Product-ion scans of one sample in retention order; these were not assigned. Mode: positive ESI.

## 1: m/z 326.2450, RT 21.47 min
298.3107 (rel. 249)
308.2948 (rel. 14)
326.2461 (rel. 999)

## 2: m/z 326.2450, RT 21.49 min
266.2466 (rel. 61)
291.3457 (rel. 84)
298.3111 (rel. 999)
308.2740 (rel. 519)
309.2530 (rel. 183)

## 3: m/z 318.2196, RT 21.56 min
134.9282 (rel. 77)
137.1362 (rel. 87)
149.0208 (rel. 124)
191.1125 (rel. 162)
206.1467 (rel. 76)
220.1917 (rel. 99)
230.2451 (rel. 108)
234.1870 (rel. 91)
262.1714 (rel. 112)
276.2257 (rel. 152)
282.2603 (rel. 135)
299.3037 (rel. 111)
300.3692 (rel. 999)
301.1923 (rel. 401)

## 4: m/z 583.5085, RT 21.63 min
219.2044 (rel. 578)
304.2509 (rel. 284)
342.2506 (rel. 222)
460.4840 (rel. 999)
495.4959 (rel. 208)
498.3497 (rel. 776)
502.4803 (rel. 264)
521.2943 (rel. 159)
523.2933 (rel. 695)
524.5255 (rel. 160)
525.3857 (rel. 333)
565.4845 (rel. 954)
566.4241 (rel. 596)
567.5466 (rel. 163)

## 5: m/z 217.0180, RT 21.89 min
57.0598 (rel. 132)
85.0598 (rel. 134)
105.0669 (rel. 111)
108.9500 (rel. 52)
119.0600 (rel. 366)
133.0738 (rel. 708)
147.0887 (rel. 999)
155.1031 (rel. 197)
157.0968 (rel. 377)
161.1667 (rel. 579)
173.1480 (rel. 282)
175.0545 (rel. 153)
189.2127 (rel. 148)
199.1186 (rel. 190)

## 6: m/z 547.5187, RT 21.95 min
245.1965 (rel. 106)
263.2539 (rel. 179)
268.2185 (rel. 460)
280.2376 (rel. 999)
529.5043 (rel. 73)
530.4688 (rel. 63)
547.5129 (rel. 48)

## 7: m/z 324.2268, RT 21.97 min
184.2321 (rel. 152)
198.1823 (rel. 297)
212.2633 (rel. 205)
240.2678 (rel. 203)
254.2968 (rel. 230)
264.2162 (rel. 168)
265.3160 (rel. 275)
266.3150 (rel. 334)
268.2685 (rel. 383)
282.2686 (rel. 428)
296.3210 (rel. 146)
305.2711 (rel. 402)
306.3585 (rel. 999)
307.3433 (rel. 256)

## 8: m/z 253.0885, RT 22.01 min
59.0672 (rel. 137)
111.1381 (rel. 56)
136.1047 (rel. 66)
137.1609 (rel. 87)
151.1653 (rel. 59)
153.1383 (rel. 70)
169.0110 (rel. 59)
193.0854 (rel. 222)
195.0512 (rel. 397)
211.0468 (rel. 252)
217.2101 (rel. 115)
234.1636 (rel. 706)
235.1916 (rel. 999)
236.1765 (rel. 208)

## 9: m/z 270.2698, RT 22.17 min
178.1348 (rel. 50)
233.2383 (rel. 101)
234.1994 (rel. 502)
235.1964 (rel. 573)
252.2434 (rel. 963)
253.2628 (rel. 999)

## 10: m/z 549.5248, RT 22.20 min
245.2726 (rel. 52)
246.1530 (rel. 78)
263.2058 (rel. 79)
264.2548 (rel. 191)
265.2477 (rel. 97)
268.1976 (rel. 261)
269.2008 (rel. 429)
270.3061 (rel. 224)
280.2415 (rel. 559)
281.2275 (rel. 999)
282.2110 (rel. 634)
489.3328 (rel. 57)
531.4446 (rel. 124)
532.4892 (rel. 41)

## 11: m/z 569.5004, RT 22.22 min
302.0795 (rel. 235)
341.3595 (rel. 183)
428.8407 (rel. 188)
465.3651 (rel. 211)
470.3665 (rel. 141)
484.2978 (rel. 401)
485.1986 (rel. 134)
509.4736 (rel. 383)
512.5023 (rel. 181)
533.5481 (rel. 192)
551.5301 (rel. 999)
552.5520 (rel. 579)
553.4619 (rel. 149)
560.9328 (rel. 145)

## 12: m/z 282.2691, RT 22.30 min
222.2826 (rel. 44)
246.2043 (rel. 469)
247.1928 (rel. 51)
263.2872 (rel. 49)
264.2480 (rel. 999)
265.2130 (rel. 102)

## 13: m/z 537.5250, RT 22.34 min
268.2754 (rel. 568)
269.2742 (rel. 999)
270.2873 (rel. 550)
477.4122 (rel. 56)
519.5344 (rel. 143)
520.2801 (rel. 148)
521.2343 (rel. 43)

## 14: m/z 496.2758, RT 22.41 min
104.0695 (rel. 65)
184.0917 (rel. 130)
216.9988 (rel. 707)
283.2620 (rel. 415)
302.2564 (rel. 496)
414.2502 (rel. 69)
436.3404 (rel. 67)
438.4116 (rel. 51)
440.3989 (rel. 73)
461.4678 (rel. 78)
477.4789 (rel. 113)
478.4757 (rel. 791)
479.4629 (rel. 999)
484.5522 (rel. 80)

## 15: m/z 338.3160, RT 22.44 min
95.0848 (rel. 999)
121.1013 (rel. 604)
128.9537 (rel. 822)
169.8144 (rel. 552)
186.0221 (rel. 949)
192.9258 (rel. 508)
205.0030 (rel. 571)
282.3198 (rel. 602)
296.1509 (rel. 616)
310.3107 (rel. 673)
320.2422 (rel. 523)

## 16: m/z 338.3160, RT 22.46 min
109.0822 (rel. 77)
165.2106 (rel. 85)
198.1834 (rel. 150)
209.0716 (rel. 89)
226.2433 (rel. 132)
242.2162 (rel. 105)
254.2603 (rel. 129)
264.2484 (rel. 95)
277.2837 (rel. 106)
280.2034 (rel. 149)
296.3548 (rel. 165)
303.3445 (rel. 229)
320.3724 (rel. 999)
321.3845 (rel. 466)

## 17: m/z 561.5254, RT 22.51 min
246.2086 (rel. 84)
264.1932 (rel. 171)
265.2695 (rel. 168)
280.2208 (rel. 573)
281.1990 (rel. 999)
282.3317 (rel. 431)
461.3261 (rel. 97)
491.3055 (rel. 105)
501.4329 (rel. 203)
503.3976 (rel. 131)
525.4570 (rel. 100)
526.4707 (rel. 125)
543.4319 (rel. 519)
544.4216 (rel. 393)

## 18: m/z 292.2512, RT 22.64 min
93.0672 (rel. 128)
203.2437 (rel. 119)
231.1482 (rel. 148)
257.2261 (rel. 320)
274.1803 (rel. 313)
274.2517 (rel. 255)
275.2371 (rel. 999)
276.9768 (rel. 129)

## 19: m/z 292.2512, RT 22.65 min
94.9388 (rel. 47)
165.0911 (rel. 66)
179.0687 (rel. 45)
180.2050 (rel. 48)
191.1137 (rel. 70)
208.1580 (rel. 59)
222.1413 (rel. 74)
235.2223 (rel. 52)
257.2036 (rel. 360)
273.1372 (rel. 51)
274.1605 (rel. 352)
275.1384 (rel. 999)
275.9351 (rel. 42)

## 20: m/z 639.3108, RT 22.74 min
337.0245 (rel. 59)
338.0280 (rel. 56)
339.0291 (rel. 46)
393.0874 (rel. 76)
394.0906 (rel. 130)
395.0920 (rel. 98)
471.1240 (rel. 43)
526.1846 (rel. 213)
527.1868 (rel. 408)
582.2471 (rel. 270)
583.2495 (rel. 999)
639.3129 (rel. 102)

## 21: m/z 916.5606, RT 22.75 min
147.1164 (rel. 43)
337.0238 (rel. 169)
393.0864 (rel. 280)
469.1186 (rel. 84)
525.1801 (rel. 505)
581.2438 (rel. 999)
637.3049 (rel. 69)

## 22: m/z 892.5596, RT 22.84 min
147.1173 (rel. 40)
256.2638 (rel. 190)
337.0244 (rel. 172)
393.0874 (rel. 280)
469.1228 (rel. 80)
525.1801 (rel. 513)
581.2437 (rel. 999)
637.3054 (rel. 78)

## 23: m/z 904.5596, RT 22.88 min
393.0872 (rel. 62)
525.1807 (rel. 223)
581.2438 (rel. 999)
637.3066 (rel. 317)

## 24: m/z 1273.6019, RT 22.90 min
337.0249 (rel. 230)
393.0875 (rel. 358)
469.1234 (rel. 82)
525.1808 (rel. 616)
581.2446 (rel. 999)
637.3082 (rel. 83)

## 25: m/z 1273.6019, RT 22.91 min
525.2654 (rel. 145)
581.3307 (rel. 412)
637.3994 (rel. 999)

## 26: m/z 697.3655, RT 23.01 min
525.1784 (rel. 111)
581.2433 (rel. 999)
599.5003 (rel. 54)
637.3062 (rel. 742)
659.2866 (rel. 145)

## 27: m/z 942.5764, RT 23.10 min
393.0874 (rel. 71)
525.1810 (rel. 240)
581.2439 (rel. 999)
637.3068 (rel. 275)

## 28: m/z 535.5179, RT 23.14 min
245.1866 (rel. 72)
256.2313 (rel. 139)
263.1724 (rel. 106)
268.2234 (rel. 338)
280.2282 (rel. 999)
517.3922 (rel. 101)
518.4106 (rel. 58)
519.2113 (rel. 58)

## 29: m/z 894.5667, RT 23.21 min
582.3731 (rel. 40)
637.4865 (rel. 230)
638.4729 (rel. 837)
639.4108 (rel. 999)

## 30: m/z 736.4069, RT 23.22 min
100.1119 (rel. 999)

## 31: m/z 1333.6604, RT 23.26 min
659.4655 (rel. 87)
1015.4863 (rel. 999)
1076.9711 (rel. 42)
1291.0964 (rel. 221)
1293.6185 (rel. 85)
1295.6078 (rel. 78)

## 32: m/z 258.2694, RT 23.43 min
74.0706 (rel. 98)
88.0420 (rel. 999)
89.0218 (rel. 309)
102.0331 (rel. 759)
103.0556 (rel. 472)
116.0309 (rel. 355)
117.0952 (rel. 213)
130.1542 (rel. 140)
131.0918 (rel. 119)
144.0763 (rel. 86)
145.1739 (rel. 134)
159.1589 (rel. 127)
187.1907 (rel. 163)
201.1902 (rel. 169)

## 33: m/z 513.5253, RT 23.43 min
103.8663 (rel. 60)
121.9842 (rel. 47)
178.9714 (rel. 46)
256.2634 (rel. 605)
257.2672 (rel. 999)
258.2704 (rel. 429)
259.3252 (rel. 58)
469.4220 (rel. 47)
472.2996 (rel. 56)
510.9563 (rel. 57)

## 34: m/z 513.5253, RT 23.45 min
256.2077 (rel. 523)
257.2074 (rel. 999)
258.2101 (rel. 582)

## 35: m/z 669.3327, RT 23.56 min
181.0264 (rel. 286)
189.0317 (rel. 45)
227.0473 (rel. 45)
245.0941 (rel. 87)
283.1096 (rel. 137)
313.1205 (rel. 374)
369.1831 (rel. 999)
501.1447 (rel. 49)
557.2066 (rel. 512)
613.2690 (rel. 651)
669.3320 (rel. 205)

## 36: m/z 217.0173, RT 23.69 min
56.9427 (rel. 69)
93.0333 (rel. 79)
129.0618 (rel. 116)
133.1231 (rel. 334)
147.1477 (rel. 312)
155.0306 (rel. 395)
156.1365 (rel. 172)
157.0368 (rel. 999)
161.0779 (rel. 152)
173.0998 (rel. 412)
174.0652 (rel. 77)
175.0200 (rel. 178)
198.1140 (rel. 204)
199.0892 (rel. 505)

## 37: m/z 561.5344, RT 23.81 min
256.2442 (rel. 134)
271.2140 (rel. 87)
289.1902 (rel. 244)
294.2374 (rel. 98)
306.2547 (rel. 999)
352.3345 (rel. 309)
434.1108 (rel. 85)
501.3660 (rel. 156)
502.3253 (rel. 72)
503.4548 (rel. 132)
515.4789 (rel. 66)
525.4459 (rel. 63)
543.4752 (rel. 337)
544.4758 (rel. 244)

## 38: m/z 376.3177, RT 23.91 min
375.2669 (rel. 8)
375.3241 (rel. 577)
375.4024 (rel. 5)
376.1548 (rel. 7)
376.1778 (rel. 6)
376.2003 (rel. 11)
376.2606 (rel. 206)
376.3199 (rel. 999)
376.3903 (rel. 6)
376.4179 (rel. 8)
376.4635 (rel. 6)

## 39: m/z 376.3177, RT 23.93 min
83.0643 (rel. 183)
85.0762 (rel. 140)
112.9897 (rel. 399)
130.9418 (rel. 907)
137.0771 (rel. 133)
293.2383 (rel. 229)
302.2167 (rel. 647)
316.2359 (rel. 106)
318.1676 (rel. 109)
320.2725 (rel. 137)
321.0466 (rel. 543)
341.2772 (rel. 192)
358.3901 (rel. 999)
359.2955 (rel. 306)

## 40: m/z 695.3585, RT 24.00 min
449.3389 (rel. 248)
597.5554 (rel. 416)
605.6637 (rel. 577)
610.2820 (rel. 398)
613.4667 (rel. 248)
635.1976 (rel. 534)
637.4688 (rel. 355)
639.1761 (rel. 523)
651.3918 (rel. 270)
659.4160 (rel. 483)
674.7475 (rel. 228)
676.9075 (rel. 306)
677.6162 (rel. 999)
678.5369 (rel. 426)

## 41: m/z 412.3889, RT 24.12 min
216.9820 (rel. 100)
218.0369 (rel. 77)
352.3447 (rel. 999)
394.3452 (rel. 327)
395.3963 (rel. 77)

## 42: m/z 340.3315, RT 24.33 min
186.0474 (rel. 141)
211.2688 (rel. 86)
228.1309 (rel. 201)
242.1761 (rel. 84)
256.0957 (rel. 91)
267.2713 (rel. 362)
273.2159 (rel. 94)
280.2724 (rel. 132)
291.2798 (rel. 231)
296.3366 (rel. 93)
298.3385 (rel. 145)
304.2832 (rel. 127)
322.3030 (rel. 999)
323.2728 (rel. 258)

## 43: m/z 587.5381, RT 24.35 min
271.2743 (rel. 80)
282.3514 (rel. 316)
283.3376 (rel. 81)
306.3187 (rel. 999)
325.3112 (rel. 138)
375.3274 (rel. 101)
443.3872 (rel. 81)
446.5298 (rel. 459)
499.3365 (rel. 123)
502.3941 (rel. 105)
527.4075 (rel. 210)
529.4014 (rel. 92)
569.5500 (rel. 789)
570.5741 (rel. 336)

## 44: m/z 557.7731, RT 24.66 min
163.9620 (rel. 163)
294.3544 (rel. 113)
362.3712 (rel. 135)
416.7900 (rel. 223)
469.3594 (rel. 311)
483.4199 (rel. 283)
497.4300 (rel. 443)
498.4141 (rel. 148)
515.3378 (rel. 999)
521.6324 (rel. 179)
522.5630 (rel. 223)
539.5002 (rel. 775)
540.5256 (rel. 440)
541.5439 (rel. 152)

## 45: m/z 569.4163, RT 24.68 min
285.2649 (rel. 52)
286.3006 (rel. 48)
288.2478 (rel. 999)
428.4776 (rel. 167)
509.4678 (rel. 41)
551.4397 (rel. 186)
552.6236 (rel. 46)

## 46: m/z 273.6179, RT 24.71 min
81.0541 (rel. 168)
135.0331 (rel. 106)
176.9961 (rel. 75)
185.1907 (rel. 80)
189.0770 (rel. 205)
203.2089 (rel. 125)
213.0939 (rel. 98)
214.1841 (rel. 80)
215.2356 (rel. 141)
217.1983 (rel. 116)
228.1053 (rel. 84)
241.2544 (rel. 182)
255.2668 (rel. 999)
256.2312 (rel. 130)

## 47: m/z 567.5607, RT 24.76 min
267.3003 (rel. 89)
282.3071 (rel. 308)
283.2644 (rel. 679)
284.2777 (rel. 999)
285.2444 (rel. 634)
286.2859 (rel. 258)
426.3747 (rel. 108)
465.2880 (rel. 62)
493.4319 (rel. 94)
495.4769 (rel. 170)
507.3444 (rel. 177)
509.4253 (rel. 66)
521.4854 (rel. 64)
549.3890 (rel. 435)

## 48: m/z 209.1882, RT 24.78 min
95.0627 (rel. 81)
97.0527 (rel. 75)
109.0054 (rel. 89)
111.0344 (rel. 127)
121.0844 (rel. 63)
122.9979 (rel. 44)
124.9617 (rel. 63)
135.0075 (rel. 137)
149.1277 (rel. 61)
191.1273 (rel. 999)

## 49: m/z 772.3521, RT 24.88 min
184.0009 (rel. 606)
221.0325 (rel. 85)
491.3088 (rel. 331)
582.3920 (rel. 50)
630.8469 (rel. 64)
631.6481 (rel. 999)
632.4772 (rel. 164)
673.3796 (rel. 57)
687.7408 (rel. 63)
712.7119 (rel. 102)
729.8951 (rel. 54)
753.6019 (rel. 89)
754.6686 (rel. 337)
755.7451 (rel. 167)

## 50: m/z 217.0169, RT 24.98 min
128.8726 (rel. 119)
133.1458 (rel. 97)
135.0897 (rel. 82)
157.1193 (rel. 422)
161.1169 (rel. 163)
173.0560 (rel. 550)
173.9459 (rel. 103)
175.0460 (rel. 246)
175.9449 (rel. 55)
188.1989 (rel. 113)
189.1540 (rel. 247)
198.1523 (rel. 73)
199.1763 (rel. 999)
199.8792 (rel. 46)

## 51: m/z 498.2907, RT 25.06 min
216.9612 (rel. 999)
304.2873 (rel. 110)
326.3701 (rel. 50)
366.2731 (rel. 42)
462.4089 (rel. 49)
479.7711 (rel. 74)
480.4475 (rel. 244)
481.4381 (rel. 151)

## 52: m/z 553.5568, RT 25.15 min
266.2837 (rel. 46)
270.3298 (rel. 353)
271.3083 (rel. 634)
272.2816 (rel. 335)
282.3278 (rel. 486)
283.3256 (rel. 999)
284.3280 (rel. 617)
536.6080 (rel. 41)

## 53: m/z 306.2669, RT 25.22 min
135.0995 (rel. 218)
136.0511 (rel. 114)
149.0923 (rel. 235)
151.1251 (rel. 152)
154.1254 (rel. 84)
157.1518 (rel. 148)
165.1595 (rel. 753)
183.1869 (rel. 124)
231.2488 (rel. 151)
261.2063 (rel. 131)
264.2374 (rel. 175)
271.3291 (rel. 291)
287.3443 (rel. 730)
289.3155 (rel. 999)

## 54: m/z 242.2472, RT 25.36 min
88.0033 (rel. 79)
109.1334 (rel. 41)
116.0380 (rel. 41)
150.1231 (rel. 132)
165.1168 (rel. 86)
181.9899 (rel. 141)
184.1065 (rel. 56)
185.1925 (rel. 47)
196.1848 (rel. 55)
206.1216 (rel. 449)
207.1642 (rel. 114)
210.0968 (rel. 42)
224.1253 (rel. 999)
225.0971 (rel. 693)

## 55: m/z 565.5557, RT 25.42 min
282.2244 (rel. 508)
283.2294 (rel. 999)
284.2251 (rel. 569)

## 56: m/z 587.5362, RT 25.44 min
282.1640 (rel. 54)
306.1916 (rel. 164)
440.4704 (rel. 66)
446.1918 (rel. 72)
447.0654 (rel. 154)
499.4261 (rel. 54)
513.4453 (rel. 80)
527.5255 (rel. 91)
529.3766 (rel. 78)
531.2700 (rel. 999)
532.3515 (rel. 149)
551.5912 (rel. 61)
569.4356 (rel. 329)
570.4509 (rel. 251)

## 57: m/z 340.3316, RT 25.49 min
228.2436 (rel. 59)
248.2856 (rel. 81)
266.3252 (rel. 200)
270.1983 (rel. 48)
280.2619 (rel. 84)
284.2612 (rel. 85)
294.2788 (rel. 48)
298.3001 (rel. 107)
304.2411 (rel. 58)
305.2934 (rel. 50)
309.3501 (rel. 239)
312.3159 (rel. 208)
322.2788 (rel. 999)
323.3471 (rel. 372)

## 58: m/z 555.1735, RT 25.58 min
271.3409 (rel. 85)
283.2828 (rel. 139)
360.2177 (rel. 77)
367.2191 (rel. 54)
414.3866 (rel. 387)
415.3385 (rel. 52)
481.5409 (rel. 51)
495.5021 (rel. 133)
497.3891 (rel. 58)
520.4808 (rel. 71)
536.6407 (rel. 291)
537.4376 (rel. 999)
538.5651 (rel. 423)
546.9037 (rel. 66)

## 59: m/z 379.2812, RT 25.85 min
265.1830 (rel. 53)
267.2451 (rel. 51)
277.2735 (rel. 70)
291.1240 (rel. 119)
317.3007 (rel. 90)
319.2185 (rel. 93)
320.1808 (rel. 129)
321.2946 (rel. 54)
323.2870 (rel. 151)
333.2920 (rel. 66)
335.3690 (rel. 73)
343.3224 (rel. 102)
361.2997 (rel. 999)
362.3566 (rel. 88)

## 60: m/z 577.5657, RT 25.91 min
265.2701 (rel. 70)
282.3511 (rel. 215)
295.3632 (rel. 62)
296.2427 (rel. 999)
308.2918 (rel. 170)
477.1980 (rel. 40)
503.5766 (rel. 51)
517.5255 (rel. 124)
519.5049 (rel. 66)
522.3651 (rel. 44)
543.4028 (rel. 42)
559.5624 (rel. 367)
560.4919 (rel. 198)
569.0828 (rel. 51)

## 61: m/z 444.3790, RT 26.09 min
177.0250 (rel. 69)
311.2606 (rel. 999)
325.2942 (rel. 67)
384.2257 (rel. 64)
426.3322 (rel. 216)
427.3433 (rel. 262)

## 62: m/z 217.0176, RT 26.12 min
95.0389 (rel. 69)
115.1171 (rel. 98)
119.0584 (rel. 82)
129.0493 (rel. 119)
135.0670 (rel. 112)
147.0922 (rel. 221)
155.0126 (rel. 447)
157.0258 (rel. 999)
173.0945 (rel. 406)
175.1645 (rel. 275)
176.0137 (rel. 108)
189.2437 (rel. 65)
199.1525 (rel. 604)
207.7904 (rel. 114)

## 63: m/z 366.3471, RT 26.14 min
123.0921 (rel. 74)
198.1784 (rel. 69)
254.2586 (rel. 145)
268.3098 (rel. 106)
282.2734 (rel. 100)
296.2689 (rel. 153)
306.3482 (rel. 68)
308.2577 (rel. 69)
311.3182 (rel. 57)
324.3704 (rel. 149)
331.3276 (rel. 162)
338.4183 (rel. 72)
348.3246 (rel. 999)
349.2615 (rel. 334)

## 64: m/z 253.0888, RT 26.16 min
59.0706 (rel. 249)
123.1565 (rel. 78)
138.0956 (rel. 103)
151.1821 (rel. 103)
179.1479 (rel. 60)
193.0771 (rel. 272)
194.9567 (rel. 759)
196.1363 (rel. 188)
197.0807 (rel. 84)
210.9552 (rel. 449)
217.0953 (rel. 314)
234.1591 (rel. 73)
235.2199 (rel. 999)
236.2312 (rel. 242)

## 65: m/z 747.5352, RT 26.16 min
133.0861 (rel. 249)
177.1125 (rel. 81)
184.0735 (rel. 999)
185.0771 (rel. 108)
463.2190 (rel. 122)
465.2375 (rel. 49)

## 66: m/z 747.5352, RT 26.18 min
184.0106 (rel. 916)
221.1460 (rel. 360)
229.7560 (rel. 407)
341.3987 (rel. 564)
355.9772 (rel. 729)
377.8398 (rel. 403)
385.4251 (rel. 599)
463.3245 (rel. 480)
604.8790 (rel. 329)
613.0596 (rel. 999)
649.7274 (rel. 387)
717.3013 (rel. 738)
729.6864 (rel. 302)
730.8483 (rel. 430)

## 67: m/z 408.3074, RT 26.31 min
220.1946 (rel. 141)
221.1485 (rel. 814)
222.2336 (rel. 152)
248.1555 (rel. 181)
249.1723 (rel. 248)
250.1580 (rel. 999)
266.1895 (rel. 687)
267.1483 (rel. 99)
294.2617 (rel. 66)
348.2298 (rel. 96)
362.3265 (rel. 645)
389.4079 (rel. 96)
390.4013 (rel. 170)
391.4438 (rel. 95)

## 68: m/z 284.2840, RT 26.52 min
248.1959 (rel. 590)
249.1917 (rel. 201)
266.2248 (rel. 999)
267.2242 (rel. 310)

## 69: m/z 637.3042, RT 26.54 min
147.1171 (rel. 67)
165.0315 (rel. 463)
229.0993 (rel. 57)
239.0836 (rel. 49)
241.0630 (rel. 158)
297.1254 (rel. 243)
337.0243 (rel. 196)
353.1882 (rel. 999)
393.0871 (rel. 248)
469.1153 (rel. 72)
525.1697 (rel. 246)
525.2327 (rel. 164)
581.2235 (rel. 239)
581.2960 (rel. 283)

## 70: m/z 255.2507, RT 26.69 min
109.1068 (rel. 47)
114.0240 (rel. 44)
123.1234 (rel. 51)
128.0311 (rel. 53)
135.0300 (rel. 56)
142.1220 (rel. 49)
149.0407 (rel. 41)
163.1219 (rel. 42)
199.1745 (rel. 41)
219.1785 (rel. 532)
220.1916 (rel. 600)
237.1935 (rel. 916)
238.2047 (rel. 999)

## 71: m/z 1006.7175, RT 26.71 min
259.1134 (rel. 294)
273.1145 (rel. 317)
277.1811 (rel. 999)
291.1202 (rel. 467)
295.2667 (rel. 797)
333.2568 (rel. 255)
351.1860 (rel. 425)
515.4639 (rel. 233)
517.4599 (rel. 318)
535.4426 (rel. 262)
627.6023 (rel. 307)
641.4904 (rel. 611)
645.5351 (rel. 325)
659.5715 (rel. 559)

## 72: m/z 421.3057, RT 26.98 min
99.0864 (rel. 50)
193.1455 (rel. 63)
265.2625 (rel. 61)
291.2803 (rel. 66)
321.3210 (rel. 62)
333.3421 (rel. 68)
339.0226 (rel. 57)
347.3455 (rel. 71)
361.3263 (rel. 307)
362.3345 (rel. 51)
365.3684 (rel. 73)
379.4016 (rel. 56)
403.4531 (rel. 999)
404.4648 (rel. 174)

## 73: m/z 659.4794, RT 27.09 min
221.1328 (rel. 155)
333.7899 (rel. 145)
341.3556 (rel. 230)
355.7845 (rel. 293)
377.9416 (rel. 274)
385.3850 (rel. 174)
399.7984 (rel. 203)
516.2738 (rel. 176)
525.0346 (rel. 999)
606.9615 (rel. 143)
629.0003 (rel. 181)
642.6742 (rel. 229)
651.0336 (rel. 744)
651.7051 (rel. 141)

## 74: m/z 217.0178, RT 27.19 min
114.9490 (rel. 112)
129.0089 (rel. 79)
133.0879 (rel. 107)
155.0508 (rel. 235)
157.0013 (rel. 999)
158.0389 (rel. 117)
161.1220 (rel. 89)
173.0730 (rel. 793)
174.0042 (rel. 81)
175.0259 (rel. 207)
184.1109 (rel. 44)
189.2096 (rel. 120)
199.0369 (rel. 416)

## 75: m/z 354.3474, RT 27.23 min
103.0088 (rel. 969)
175.0655 (rel. 420)
285.0497 (rel. 43)
294.1848 (rel. 55)
301.3558 (rel. 59)
318.3929 (rel. 71)
319.3850 (rel. 242)
336.3871 (rel. 999)
337.2652 (rel. 492)

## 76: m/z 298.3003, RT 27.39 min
261.2087 (rel. 58)
262.2282 (rel. 137)
263.2205 (rel. 505)
280.2399 (rel. 245)
281.2333 (rel. 999)

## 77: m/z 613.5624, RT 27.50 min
358.2513 (rel. 52)
595.4093 (rel. 100)
596.4901 (rel. 999)

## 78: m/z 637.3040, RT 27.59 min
337.0245 (rel. 65)
353.1886 (rel. 61)
393.0872 (rel. 211)
469.1183 (rel. 42)
525.1803 (rel. 283)
581.2426 (rel. 714)
637.3050 (rel. 999)

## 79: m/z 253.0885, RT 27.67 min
59.0555 (rel. 213)
109.1464 (rel. 51)
138.1700 (rel. 90)
151.0915 (rel. 101)
169.0502 (rel. 60)
177.0350 (rel. 75)
193.0968 (rel. 274)
195.0128 (rel. 569)
196.1419 (rel. 192)
211.0229 (rel. 446)
217.2422 (rel. 163)
234.2863 (rel. 66)
235.1572 (rel. 999)
236.2758 (rel. 168)

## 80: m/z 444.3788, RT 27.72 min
188.2384 (rel. 131)
285.3121 (rel. 76)
300.3575 (rel. 349)
310.3652 (rel. 82)
318.3278 (rel. 77)
340.3798 (rel. 98)
359.2746 (rel. 72)
384.3651 (rel. 274)
385.3362 (rel. 133)
386.3459 (rel. 203)
388.3340 (rel. 136)
425.5118 (rel. 155)
426.4977 (rel. 999)
427.4327 (rel. 382)

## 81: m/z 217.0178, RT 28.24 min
110.9859 (rel. 84)
114.9606 (rel. 101)
119.1090 (rel. 102)
142.9720 (rel. 88)
147.1278 (rel. 114)
155.0382 (rel. 579)
157.0175 (rel. 995)
157.9509 (rel. 98)
173.0861 (rel. 999)
175.0435 (rel. 159)
176.1276 (rel. 278)
189.1799 (rel. 101)
198.1239 (rel. 155)
199.1246 (rel. 558)

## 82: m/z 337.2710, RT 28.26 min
97.0639 (rel. 94)
123.0782 (rel. 64)
125.0356 (rel. 65)
137.0787 (rel. 64)
165.1347 (rel. 67)
225.2651 (rel. 69)
277.2236 (rel. 142)
283.3457 (rel. 241)
291.2632 (rel. 73)
295.3163 (rel. 113)
301.3725 (rel. 364)
307.3568 (rel. 453)
319.2292 (rel. 999)
320.3315 (rel. 89)

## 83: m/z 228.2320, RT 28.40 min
88.0838 (rel. 101)
102.1194 (rel. 117)
111.1332 (rel. 69)
116.1159 (rel. 83)
128.0856 (rel. 214)
150.9420 (rel. 70)
168.0244 (rel. 344)
169.1879 (rel. 90)
170.1294 (rel. 113)
175.1810 (rel. 180)
192.2234 (rel. 69)
193.2336 (rel. 899)
210.2021 (rel. 416)
211.1609 (rel. 999)

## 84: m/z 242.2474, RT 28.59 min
96.9804 (rel. 69)
103.0077 (rel. 51)
109.1133 (rel. 48)
123.1369 (rel. 71)
135.0933 (rel. 47)
144.1092 (rel. 122)
182.1378 (rel. 105)
183.1689 (rel. 72)
186.1427 (rel. 56)
199.8752 (rel. 181)
206.1478 (rel. 183)
207.2045 (rel. 104)
224.2685 (rel. 434)
225.1725 (rel. 999)

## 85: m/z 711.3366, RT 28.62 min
369.1525 (rel. 225)
505.3554 (rel. 50)
520.3394 (rel. 98)
613.7510 (rel. 63)
626.6480 (rel. 68)
629.1802 (rel. 55)
651.5071 (rel. 56)
652.5862 (rel. 156)
653.3717 (rel. 999)
655.4121 (rel. 78)
692.6133 (rel. 86)
693.4895 (rel. 154)
694.4078 (rel. 86)
709.7975 (rel. 140)

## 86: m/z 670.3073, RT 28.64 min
298.2793 (rel. 42)
355.2831 (rel. 210)
558.4302 (rel. 46)
585.3705 (rel. 78)
610.2288 (rel. 59)
612.4691 (rel. 116)
613.3160 (rel. 74)
614.4150 (rel. 206)
635.7405 (rel. 46)
651.7417 (rel. 62)
652.6002 (rel. 145)
653.3939 (rel. 999)

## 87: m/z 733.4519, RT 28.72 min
184.0197 (rel. 870)
185.0133 (rel. 199)
418.1862 (rel. 142)
419.3120 (rel. 171)
463.2643 (rel. 169)
648.2831 (rel. 133)
649.2606 (rel. 162)
673.5010 (rel. 290)
675.5681 (rel. 302)
689.2137 (rel. 136)
698.4114 (rel. 501)
702.7689 (rel. 161)
715.4711 (rel. 617)
716.5570 (rel. 999)

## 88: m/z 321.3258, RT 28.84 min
149.0631 (rel. 69)
163.0953 (rel. 69)
221.1543 (rel. 100)
237.1107 (rel. 71)
238.9644 (rel. 143)
243.1800 (rel. 92)
247.0465 (rel. 125)
261.1371 (rel. 121)
265.2756 (rel. 113)
275.1992 (rel. 134)
279.1757 (rel. 155)
285.2461 (rel. 152)
303.3116 (rel. 999)
304.3773 (rel. 87)

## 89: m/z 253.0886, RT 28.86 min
59.0231 (rel. 350)
109.1396 (rel. 67)
137.0160 (rel. 141)
138.1579 (rel. 115)
150.9766 (rel. 79)
168.9508 (rel. 116)
178.2189 (rel. 80)
193.0966 (rel. 296)
195.0592 (rel. 912)
196.1206 (rel. 171)
210.9978 (rel. 655)
217.1353 (rel. 231)
235.1705 (rel. 999)
236.1909 (rel. 230)

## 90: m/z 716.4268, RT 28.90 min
165.0339 (rel. 47)
183.9972 (rel. 55)
191.1150 (rel. 104)
207.1038 (rel. 564)
285.1661 (rel. 78)
410.2164 (rel. 999)
508.3438 (rel. 102)
548.1929 (rel. 247)
604.3922 (rel. 78)
631.1729 (rel. 67)
657.5895 (rel. 51)
660.4575 (rel. 216)
698.5782 (rel. 95)
699.5483 (rel. 103)

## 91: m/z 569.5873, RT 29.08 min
128.9538 (rel. 65)
164.9213 (rel. 62)
284.2950 (rel. 577)
285.2984 (rel. 999)
286.3019 (rel. 514)
331.1324 (rel. 49)

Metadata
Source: Homo sapiens
Acquired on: LTQ Orbitrap Velos
Method: lipidomics, positive mode
Time: 24 hours
Treatment: MERS-CoV delta35 mutant infection
Material: Calu-3 2B4 cells
Study: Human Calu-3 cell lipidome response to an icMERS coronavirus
